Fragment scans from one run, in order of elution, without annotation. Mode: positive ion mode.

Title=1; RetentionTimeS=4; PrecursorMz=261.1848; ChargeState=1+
82.9322,248;
95.0865,229;
116.0539,334;
132.8818,258;
149.0253,2766;
164.9319,320;
165.9437,268;
173.0983,331;
205.1251,1114;
261.1847,10000

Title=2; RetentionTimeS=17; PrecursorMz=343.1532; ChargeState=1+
104.8475,267;
105.0338,7339;
106.0380,285;
106.9096,214;
127.0602,212;
149.0612,337;
163.0752,10000;
164.0807,1423;
210.8689,221;
229.9804,227;
268.1200,223;
329.1419,203

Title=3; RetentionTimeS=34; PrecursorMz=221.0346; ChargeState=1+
90.9771,1562;
119.0505,423;
153.9811,248;
154.0285,841;
163.0406,401;
174.9859,217;
178.1249,458;
197.0562,366;
198.0184,10000;
199.0216,800;
200.0165,3049;
221.0345,815

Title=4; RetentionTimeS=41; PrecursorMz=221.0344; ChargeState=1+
90.9771,2445;
119.0508,709;
154.0286,1118;
163.0410,437;
174.9870,245;
178.1251,808;
198.0185,10000;
199.0236,515;
200.0167,3757;
205.1240,214;
221.0381,689

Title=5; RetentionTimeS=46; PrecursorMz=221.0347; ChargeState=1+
90.9772,2286;
91.0554,489;
119.0492,979;
123.0814,225;
135.0451,275;
154.0288,962;
156.0282,240;
161.0971,228;
163.0413,556;
174.9869,488;
178.1250,785;
179.1082,242;
198.0184,10000;
199.0253,717;
200.0167,3506;
221.0374,686

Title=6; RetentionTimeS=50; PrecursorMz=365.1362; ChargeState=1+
76.0254,2078;
90.9778,10000;
118.9737,2813;
132.8815,2874;
220.9373,3014

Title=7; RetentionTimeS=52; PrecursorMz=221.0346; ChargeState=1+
90.9771,2810;
91.0550,252;
95.0501,242;
99.0457,207;
119.0492,1147;
121.1024,209;
135.0459,227;
154.0291,1210;
161.0974,217;
163.0398,461;
174.9872,559;
178.1107,249;
178.1224,1187;
198.0185,10000;
199.0247,592;
200.0165,3772;
221.0345,970

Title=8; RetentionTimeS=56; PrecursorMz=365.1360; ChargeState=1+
90.9780,10000;
109.0663,2520;
143.0768,2199

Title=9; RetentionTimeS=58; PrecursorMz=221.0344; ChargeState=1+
90.9771,3569;
91.0553,383;
119.0495,1342;
121.1022,271;
135.0454,407;
154.0306,892;
163.0405,919;
163.1142,244;
174.9870,704;
175.9626,269;
178.1251,1892;
179.1077,227;
198.0184,10000;
199.0245,822;
200.0164,3235;
203.1093,203;
221.0377,776

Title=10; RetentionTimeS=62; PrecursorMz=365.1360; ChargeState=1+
81.0618,1890;
90.9779,10000;
99.9078,1811;
197.1668,2308;
343.8859,2681

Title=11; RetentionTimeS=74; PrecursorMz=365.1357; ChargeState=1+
77.2453,3643;
90.9777,10000;
120.7322,3666;
128.3863,4255;
227.3308,4066;
239.6747,4448;
239.6993,4416

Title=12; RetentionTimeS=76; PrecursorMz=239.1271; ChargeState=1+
83.0866,972;
89.0603,6890;
95.0503,1367;
95.0869,2749;
99.0451,945;
105.0339,6060;
133.0876,3494;
135.0814,1028;
163.0753,6973;
194.9433,9521;
195.1234,5776;
200.0696,1500;
203.1088,917;
212.9567,1163;
217.9597,10000;
221.1212,2656;
223.1355,1415;
239.1289,3765

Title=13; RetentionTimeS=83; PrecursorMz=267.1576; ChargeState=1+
81.0711,571;
89.0606,573;
95.0865,739;
99.0454,1643;
107.0866,867;
109.0658,721;
109.1023,753;
121.1024,896;
149.0981,759;
167.1080,977;
191.1091,681;
209.1200,2375;
216.8941,1693;
231.1412,568;
234.9037,779;
244.8853,3538;
249.1517,2170;
267.1608,10000

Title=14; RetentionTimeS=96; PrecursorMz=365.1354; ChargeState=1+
90.9779,10000;
120.1518,2281;
168.9710,2078

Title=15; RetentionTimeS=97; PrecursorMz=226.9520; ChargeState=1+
90.9771,10000;
99.0452,576;
107.0868,546;
109.1026,1982;
121.1023,608;
123.0820,1265;
125.0970,514;
128.9519,506;
133.1021,496;
151.1134,1611;
158.9656,612;
163.9422,1659;
181.9519,870;
200.9213,978;
203.9411,1354;
208.9459,591;
209.1196,580;
209.1563,1455

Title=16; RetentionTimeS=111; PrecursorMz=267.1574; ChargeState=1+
81.0708,751;
95.0866,722;
99.0449,662;
107.0866,773;
111.0817,454;
149.0973,624;
161.0969,452;
167.1086,525;
171.1176,463;
173.0987,480;
191.1074,1077;
209.1199,2122;
216.8935,818;
220.9079,481;
231.1407,676;
244.8899,1918;
249.1521,1808;
267.1607,10000

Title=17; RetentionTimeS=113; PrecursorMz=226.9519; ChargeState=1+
90.9771,10000;
93.0710,471;
99.0452,391;
99.0814,395;
109.1017,1543;
111.0813,392;
123.0821,1378;
125.0973,421;
128.9522,735;
151.1136,947;
158.9653,480;
163.9403,1608;
181.0513,844;
181.9532,1050;
200.9208,363;
203.9412,915;
209.1553,464;
226.9556,532

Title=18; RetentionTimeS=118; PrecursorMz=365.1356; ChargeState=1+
90.9779,10000;
173.1342,2370;
261.1585,2560

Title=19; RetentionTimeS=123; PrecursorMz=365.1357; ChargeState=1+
90.9780,10000;
103.1065,1998;
155.8109,2448

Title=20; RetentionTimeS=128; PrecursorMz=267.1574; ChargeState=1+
81.0711,576;
89.0610,452;
95.0502,462;
95.0867,715;
99.0458,1687;
107.0868,713;
109.0661,656;
109.1025,583;
125.0977,474;
191.1080,676;
209.1197,1837;
216.8931,582;
231.1405,577;
244.8888,1779;
249.1148,722;
249.1507,1438;
251.1318,471;
267.1609,10000

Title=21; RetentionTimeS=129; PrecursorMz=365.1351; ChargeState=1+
90.9779,10000;
111.1216,4729;
141.0120,4010;
155.1510,3624;
278.9701,3800;
300.2820,4060;
359.8665,4343

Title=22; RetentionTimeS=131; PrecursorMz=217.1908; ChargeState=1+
83.0867,479;
89.0611,349;
95.0500,344;
97.1026,1372;
105.0343,863;
107.0868,486;
109.1021,426;
125.0980,1288;
135.0820,650;
172.1350,642;
172.9543,1186;
173.0826,557;
173.1190,615;
176.9345,416;
193.9490,621;
194.9432,10000;
195.9454,1593;
212.9562,591

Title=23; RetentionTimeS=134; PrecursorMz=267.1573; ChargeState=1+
81.0708,451;
85.0656,424;
95.0504,338;
95.0866,1088;
99.0457,1860;
107.0871,417;
125.0612,622;
135.0817,473;
149.0978,662;
167.1080,516;
191.1084,490;
207.1417,425;
209.1204,1642;
216.8930,601;
220.9084,659;
244.8896,640;
249.1523,1548;
267.1610,10000

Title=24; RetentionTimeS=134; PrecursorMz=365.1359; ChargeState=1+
90.9780,10000;
187.1132,2750;
202.0226,2473;
316.2091,2691

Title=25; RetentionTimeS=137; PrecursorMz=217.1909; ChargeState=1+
87.0457,468;
93.0713,500;
97.1026,1937;
105.0348,765;
109.1027,472;
125.0979,2344;
135.0821,573;
155.0715,560;
155.1081,655;
172.1350,610;
172.9547,1532;
173.0830,383;
173.1195,1500;
176.9346,627;
190.9652,450;
193.9491,687;
194.9435,10000;
195.9448,660

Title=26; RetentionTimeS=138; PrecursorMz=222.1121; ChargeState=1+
93.0712,1718;
113.9651,2705;
119.0492,3938;
121.0665,2302;
141.9603,2466;
155.9747,5117;
156.9843,1724;
159.9710,3086;
163.0411,1793;
163.0771,1538;
165.0545,3337;
176.9830,1763;
177.9587,3328;
178.1251,3625;
199.9991,1687;
200.0197,3259;
200.9725,5015;
222.1159,10000

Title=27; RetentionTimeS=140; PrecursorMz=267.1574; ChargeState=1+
81.0711,519;
95.0868,547;
97.0663,490;
99.0454,1760;
109.0661,530;
109.1024,402;
121.1022,435;
123.0819,823;
125.0615,552;
149.0972,512;
167.1086,670;
189.1309,579;
191.1081,752;
209.1202,2338;
220.9076,431;
231.1405,676;
249.1519,1670;
267.1563,10000

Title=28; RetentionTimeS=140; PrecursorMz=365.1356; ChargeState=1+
75.9839,3080;
82.9881,3866;
90.9778,10000;
167.1119,3747

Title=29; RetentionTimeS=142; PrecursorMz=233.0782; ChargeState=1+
84.9609,406;
88.0227,516;
99.9874,2303;
117.9992,1851;
118.0874,542;
136.0093,399;
166.9831,411;
170.1375,293;
176.9411,317;
206.9818,1213;
210.9533,488;
233.0821,10000

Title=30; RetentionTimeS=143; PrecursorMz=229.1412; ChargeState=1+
84.9606,506;
85.0657,366;
99.0448,414;
109.1023,475;
125.0979,283;
153.0925,328;
164.9850,1411;
192.9132,274;
229.1407,10000

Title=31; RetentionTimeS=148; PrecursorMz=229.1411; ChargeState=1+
77.9941,379;
84.9604,316;
85.8772,308;
99.0450,395;
109.1028,447;
121.1022,379;
123.0819,482;
163.9900,401;
164.9854,1760;
165.0936,412;
177.1911,366;
189.1143,508;
195.1032,406;
200.9215,469;
229.1408,10000

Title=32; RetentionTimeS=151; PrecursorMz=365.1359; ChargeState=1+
77.0812,2697;
90.9776,10000;
140.0698,4858;
224.9410,4519

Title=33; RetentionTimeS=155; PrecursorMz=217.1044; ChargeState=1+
80.9491,508;
83.0866,368;
84.0265,294;
97.1026,1578;
105.0346,604;
107.0867,717;
125.0977,2158;
135.0818,541;
154.9426,380;
157.0274,484;
159.0818,363;
172.9545,476;
176.9352,343;
177.0922,364;
190.9656,352;
194.9433,7461;
195.9447,754;
217.1078,10000

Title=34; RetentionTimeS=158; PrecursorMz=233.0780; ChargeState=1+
88.0227,558;
99.9873,2458;
105.0351,265;
117.9990,1764;
118.0873,635;
188.9707,419;
206.9816,1133;
211.9866,347;
233.0775,10000

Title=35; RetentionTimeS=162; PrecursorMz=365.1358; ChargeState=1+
90.9780,10000;
103.0677,2463;
109.0656,2487;
194.1176,4910;
224.9416,2903;
351.7942,2538

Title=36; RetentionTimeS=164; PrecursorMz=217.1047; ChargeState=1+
88.0766,414;
90.9778,440;
97.1023,1875;
105.0350,1689;
107.0866,534;
125.0976,2495;
135.0808,471;
153.0932,673;
157.0272,628;
172.9546,1768;
176.9344,422;
177.0935,2467;
194.9436,6221;
195.9459,872;
200.2032,807;
203.1447,608;
212.9550,706;
217.1040,10000

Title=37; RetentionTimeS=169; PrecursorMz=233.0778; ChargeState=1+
76.9723,284;
88.0228,440;
99.9874,1931;
117.9990,1544;
118.0873,324;
136.0089,367;
166.9829,302;
206.9805,429;
233.0773,10000

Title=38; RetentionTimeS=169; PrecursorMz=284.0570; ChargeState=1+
89.0610,1327;
93.0709,331;
95.0501,425;
95.0865,312;
107.0507,399;
121.1025,381;
133.0874,485;
163.0771,330;
187.0073,453;
225.0227,519;
225.0926,434;
239.1483,1951;
243.0320,459;
245.0731,623;
253.0894,1897;
261.0032,317;
261.0418,10000;
262.0479,1630

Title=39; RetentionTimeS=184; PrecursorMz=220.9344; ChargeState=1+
90.9771,10000;
91.0555,566;
119.0494,2108;
121.0658,314;
135.0451,374;
137.0607,211;
161.0977,417;
163.0409,1565;
163.0768,595;
174.9859,826;
175.0300,1301;
178.1225,2671;
179.1082,342;
193.0399,296;
198.0214,1238;
200.0004,304;
203.1082,259

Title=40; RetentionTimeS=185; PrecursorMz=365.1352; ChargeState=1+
90.9778,1136;
194.1150,10000;
195.1208,1339;
239.2892,629

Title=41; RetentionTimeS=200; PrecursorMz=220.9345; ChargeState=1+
90.9771,10000;
91.0554,465;
95.0863,431;
100.0218,327;
119.0495,2449;
121.0664,378;
135.0454,578;
163.0413,1794;
163.0776,1547;
174.9858,1022;
175.0294,1105;
175.9635,374;
178.1227,2595;
193.0402,331;
198.0045,445;
198.0211,1688;
200.0190,328

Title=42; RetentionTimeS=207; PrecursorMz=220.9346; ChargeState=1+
81.0710,284;
90.9771,10000;
91.0555,427;
92.0661,241;
99.0455,314;
105.0712,329;
119.0495,2852;
135.0452,386;
153.9814,523;
163.0417,1447;
163.0771,1072;
174.9877,1188;
175.0302,491;
178.1250,2935;
193.0398,321;
198.0026,535;
198.0216,1414

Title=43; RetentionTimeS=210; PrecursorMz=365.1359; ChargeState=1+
90.9725,1925;
90.9780,10000;
103.9180,2337;
109.0663,1965;
203.1109,2249;
206.9298,2803;
224.9414,2346;
226.0745,2202;
339.6633,2139

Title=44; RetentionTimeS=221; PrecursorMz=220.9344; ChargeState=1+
76.0766,351;
90.9771,10000;
91.0553,768;
119.0493,3425;
135.0454,642;
137.0613,358;
143.0282,353;
161.0979,449;
163.0279,405;
163.0407,1790;
163.0774,676;
175.0297,571;
178.1228,4026;
198.0202,1001;
211.9772,381

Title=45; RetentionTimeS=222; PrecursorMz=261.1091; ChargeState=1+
90.9770,2886;
145.9398,327;
149.0247,1292;
175.0290,507;
261.1127,10000

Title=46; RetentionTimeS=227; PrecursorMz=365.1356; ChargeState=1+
90.9779,10000;
135.0450,2283;
176.1711,2424;
179.2096,2615;
341.1985,2655

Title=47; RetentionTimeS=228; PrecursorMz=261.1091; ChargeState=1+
80.9489,1150;
90.9772,10000;
116.0537,1700;
121.1624,1024;
128.9940,962;
175.0303,1327

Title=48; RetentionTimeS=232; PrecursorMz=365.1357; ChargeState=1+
90.0894,2424;
90.9776,10000;
99.9391,2763;
140.0690,3239;
160.8198,2865;
181.7789,3448;
226.1941,3072

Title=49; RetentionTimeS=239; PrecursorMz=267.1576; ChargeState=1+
81.0712,787;
95.0868,2140;
99.0453,2430;
107.0868,1102;
109.0657,1119;
121.1021,786;
123.0813,1064;
125.0611,1093;
127.0766,969;
149.0987,1014;
189.1283,708;
191.1085,932;
209.1198,3667;
227.0628,807;
245.0723,1044;
249.1493,1364;
250.1805,806;
267.1606,10000

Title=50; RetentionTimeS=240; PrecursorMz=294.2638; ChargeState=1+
90.9771,10000;
95.0863,523;
105.0713,517;
147.1179,487;
157.0526,476;
158.9641,3564;
173.1554,671;
209.1193,939;
211.0778,640;
213.1144,529;
249.2081,806;
254.1403,588

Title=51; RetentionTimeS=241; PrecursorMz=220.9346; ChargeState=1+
90.9771,10000;
91.0552,421;
109.1024,355;
119.0492,3394;
149.0237,2603;
161.0965,532;
161.1358,361;
163.0409,1260;
163.0769,585;
174.9859,427;
175.0292,618;
178.1225,3545;
198.0214,321;
198.9775,291;
210.8232,320

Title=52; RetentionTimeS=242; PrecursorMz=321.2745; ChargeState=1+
90.9774,336;
93.0714,369;
95.0866,679;
107.0348,285;
107.0862,316;
210.1850,2130;
225.1896,350;
242.2110,10000;
243.2143,2632

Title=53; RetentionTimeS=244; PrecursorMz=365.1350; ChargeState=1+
140.0680,5562;
330.2630,587;
365.1345,10000

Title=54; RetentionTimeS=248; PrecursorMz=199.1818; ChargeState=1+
83.0868,1188;
88.9698,1265;
95.0503,1150;
97.1025,1144;
100.0761,2566;
107.0868,920;
107.9517,1066;
114.9717,2190;
125.0025,1843;
125.9609,1719;
128.9507,10000;
135.9453,3201;
140.0468,3020;
146.9613,7017;
153.9558,2571;
158.9611,3938;
176.9715,1469;
199.1806,4136

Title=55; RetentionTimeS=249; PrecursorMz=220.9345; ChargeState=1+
90.9771,10000;
91.0555,1495;
95.0503,508;
95.0877,364;
119.0492,3936;
128.1579,354;
135.0454,762;
161.0967,546;
163.0411,1824;
163.0765,746;
175.0289,468;
178.1227,3713;
187.8150,334

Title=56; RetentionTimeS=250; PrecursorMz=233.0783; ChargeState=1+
76.9720,551;
88.0228,2455;
99.9875,2986;
100.0447,434;
117.9975,2852;
118.0874,516;
170.9596,566;
188.9697,613;
189.0924,479;
193.9338,480;
206.9820,1752;
233.0778,10000

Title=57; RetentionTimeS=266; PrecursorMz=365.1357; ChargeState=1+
90.9776,10000;
91.0542,4963;
319.3860,5909

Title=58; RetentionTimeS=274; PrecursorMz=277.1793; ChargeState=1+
80.9484,3071;
90.9774,525;
91.0551,609;
95.0863,491;
109.0658,521;
149.0231,10000;
203.1099,524;
213.9254,2803;
219.0614,428;
231.9348,606;
235.1693,3152;
277.1829,5415

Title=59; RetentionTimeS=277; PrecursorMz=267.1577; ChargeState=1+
81.0709,941;
85.0657,945;
93.0709,1193;
95.0867,1376;
99.0451,2343;
107.0864,2019;
109.1024,995;
121.1023,994;
123.0817,952;
133.1029,941;
135.0816,923;
149.0975,1141;
167.1081,1256;
189.1298,916;
209.1198,2769;
249.1505,2223;
249.1887,2910;
267.1614,10000

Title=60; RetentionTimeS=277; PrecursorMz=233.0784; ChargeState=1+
88.0227,1061;
90.9690,443;
93.0709,471;
98.1005,447;
99.9883,3735;
117.9989,2659;
125.1612,476;
136.0093,696;
188.9705,889;
193.1358,659;
206.9797,1489;
229.9964,651;
233.0778,10000

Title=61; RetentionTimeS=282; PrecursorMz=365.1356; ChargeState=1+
90.9779,10000;
107.0861,6395;
133.8517,6452;
206.9318,8585;
210.1568,6980;
215.1927,6994

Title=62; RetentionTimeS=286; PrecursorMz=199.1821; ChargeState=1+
81.0712,1262;
88.9698,1406;
95.0505,1664;
97.1027,1881;
100.0762,5068;
107.0869,1254;
114.9731,1907;
125.9626,1504;
128.1449,1415;
128.9508,10000;
135.9453,3508;
140.0469,4514;
146.9613,8237;
153.9558,2722;
155.0722,1294;
158.9637,4250;
176.9746,1952;
199.1804,6221

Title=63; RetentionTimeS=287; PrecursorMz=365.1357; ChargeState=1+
139.0970,8680;
206.9318,10000

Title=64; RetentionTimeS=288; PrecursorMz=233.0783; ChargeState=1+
82.0563,452;
87.0389,506;
88.0226,965;
99.9884,3086;
117.9984,1971;
130.0649,473;
149.0994,665;
150.8091,608;
164.9318,560;
193.1337,696;
206.9804,1024;
233.0780,10000

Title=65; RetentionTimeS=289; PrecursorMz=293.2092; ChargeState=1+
81.0710,576;
85.0297,1774;
90.9772,10000;
93.0709,440;
95.0868,706;
99.0451,472;
121.1018,518;
131.0870,413;
133.1022,630;
147.1181,419;
158.9638,4172;
159.1185,387;
175.1135,715;
193.1243,544;
221.1169,2922;
249.0820,1555;
272.0986,1912;
293.2133,6587

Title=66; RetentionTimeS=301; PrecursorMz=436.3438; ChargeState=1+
122.8552,637;
147.9892,696;
149.0231,10000;
150.0281,538;
167.0358,1050;
194.7750,603;
280.9209,548;
329.1876,607

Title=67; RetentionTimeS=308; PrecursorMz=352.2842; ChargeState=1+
80.9490,1671;
81.0710,708;
85.1022,405;
90.9774,488;
95.0866,790;
109.1021,457;
124.0876,1185;
127.0768,737;
148.0878,508;
177.1332,433;
206.8635,398;
230.1399,7090;
231.1471,519;
254.8815,485;
289.2156,10000;
290.2244,2233;
311.2023,508;
334.9415,565

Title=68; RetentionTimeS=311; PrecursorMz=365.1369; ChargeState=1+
89.0610,386;
95.0865,482;
101.0720,663;
121.1024,539;
123.1182,443;
194.1162,446;
207.1134,435;
225.1246,2017;
257.1946,410;
303.2008,439;
303.2353,1190;
318.2397,2749;
319.2477,421;
321.2461,1851;
325.1807,553;
347.2610,556;
349.2780,381;
365.1358,10000

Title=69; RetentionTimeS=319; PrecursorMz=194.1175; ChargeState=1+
81.0714,511;
83.0872,493;
89.0613,619;
93.0714,537;
95.0871,607;
97.1028,407;
107.0874,469;
109.1030,394;
113.9654,1099;
121.1030,566;
131.9762,649;
135.0460,5190;
135.1189,450;
136.0475,567;
139.1140,412;
163.0755,387;
177.1667,909;
194.1208,10000

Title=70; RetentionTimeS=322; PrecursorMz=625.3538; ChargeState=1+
85.1023,2039;
89.0610,3110;
181.0468,8955;
195.0990,4941;
240.0638,2595;
253.0722,2878;
265.1403,8730;
266.1492,2148;
293.1405,4343;
309.1292,3569;
324.1606,3157;
349.2404,2219;
365.1567,4604;
377.2303,5986;
405.2317,3325;
421.2185,6582;
436.2499,2368;
625.3530,10000

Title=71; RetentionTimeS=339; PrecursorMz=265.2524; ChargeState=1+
81.0704,8127;
83.0861,7502;
85.0289,5893;
85.1017,2677;
93.0703,2587;
95.0859,10000;
97.1016,7998;
98.9845,6935;
99.0454,2173;
107.0859,2978;
109.1014,6652;
111.1169,3708;
121.1013,5704;
123.1169,3218;
135.1167,4874;
149.1323,3617;
163.1501,2187;
247.2418,6275

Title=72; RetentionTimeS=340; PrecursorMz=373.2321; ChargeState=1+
90.9751,4915;
201.1256,223;
327.2265,10000;
328.2298,2474;
329.2434,553;
373.2327,2483

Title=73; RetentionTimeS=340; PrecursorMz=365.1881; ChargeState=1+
95.0869,709;
109.1026,891;
173.0130,850;
174.9925,845;
177.0083,707;
189.0079,740;
279.1038,1279;
281.1202,2766;
283.1401,1022;
299.1298,2947;
301.1457,9648;
302.1487,2426;
303.1459,1963;
319.1561,10000;
320.1647,2156;
321.1566,1946;
324.1669,815;
337.1671,1031

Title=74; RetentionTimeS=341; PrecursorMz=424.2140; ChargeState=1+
89.0607,251;
109.1024,260;
149.0245,284;
189.0080,406;
243.0707,259;
257.0871,242;
333.1502,925;
335.1663,3616;
336.1761,952;
337.1238,284;
337.1817,10000;
338.1847,2642;
339.1852,506;
353.1775,905;
355.1924,9722;
356.1951,2515;
357.2034,289;
378.2081,570

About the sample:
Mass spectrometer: Orbitrap (Q-Exactive)
Study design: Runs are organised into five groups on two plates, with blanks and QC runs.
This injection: run type: blank
